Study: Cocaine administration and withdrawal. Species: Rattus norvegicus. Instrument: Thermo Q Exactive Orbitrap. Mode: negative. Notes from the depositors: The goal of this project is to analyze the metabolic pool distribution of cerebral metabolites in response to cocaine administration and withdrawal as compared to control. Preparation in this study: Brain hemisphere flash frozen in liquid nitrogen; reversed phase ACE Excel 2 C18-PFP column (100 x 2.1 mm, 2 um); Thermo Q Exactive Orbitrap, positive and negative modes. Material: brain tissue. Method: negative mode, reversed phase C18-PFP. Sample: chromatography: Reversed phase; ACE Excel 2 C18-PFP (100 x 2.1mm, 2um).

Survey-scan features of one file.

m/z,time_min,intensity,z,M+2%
297.1,5.28,1.9e5,-,-
490.8,5.28,1.5e5,-,-
503.1,5.28,1.4e5,-,-
928.8,5.28,1.3e5,1,-
542.2,5.28,1.2e5,1,-
287.3,5.28,1.2e5,1,-
904.8,5.28,9.6e4,-,-
269.3,5.28,9.2e4,-,-
283.3,5.28,5.5e4,1,-
593.3,5.29,2.8e6,1,-
518.2,5.29,2.8e5,-,-
615.2,5.29,7.6e4,-,-
254.4,5.29,8.0e6,1,-
478.9,5.29,4.1e5,1,-
332.3,5.29,1.4e5,-,-
509.4,5.29,1.1e5,-,-
345.3,5.29,1.0e5,-,-
353.3,5.29,7.6e4,-,-
508.3,5.29,5.1e4,-,-
227.2,5.30,3.1e7,1,1
454.9,5.30,1.6e6,1,4
504.8,5.30,1.1e6,-,-
494.2,5.30,6.4e5,1,6
602.0,5.30,4.9e5,-,-
483.1,5.30,2.1e5,-,-
273.0,5.30,1.8e5,-,-
301.2,5.30,6.6e7,1,3
569.3,5.30,4.7e6,1,6
528.7,5.30,4.1e5,-,-
527.9,5.30,2.9e5,-,-
346.8,5.30,2.5e5,-,-
609.1,5.30,9.2e4,-,-
893.2,5.30,8.6e4,-,-
516.4,5.30,8.6e4,-,-
277.2,5.31,4.1e7,1,2
578.7,5.31,5.0e6,-,-
554.7,5.31,2.8e6,-,-
580.6,5.31,2.1e5,-,-
660.4,5.31,2.0e5,1,-
605.7,5.31,7.8e4,-,-
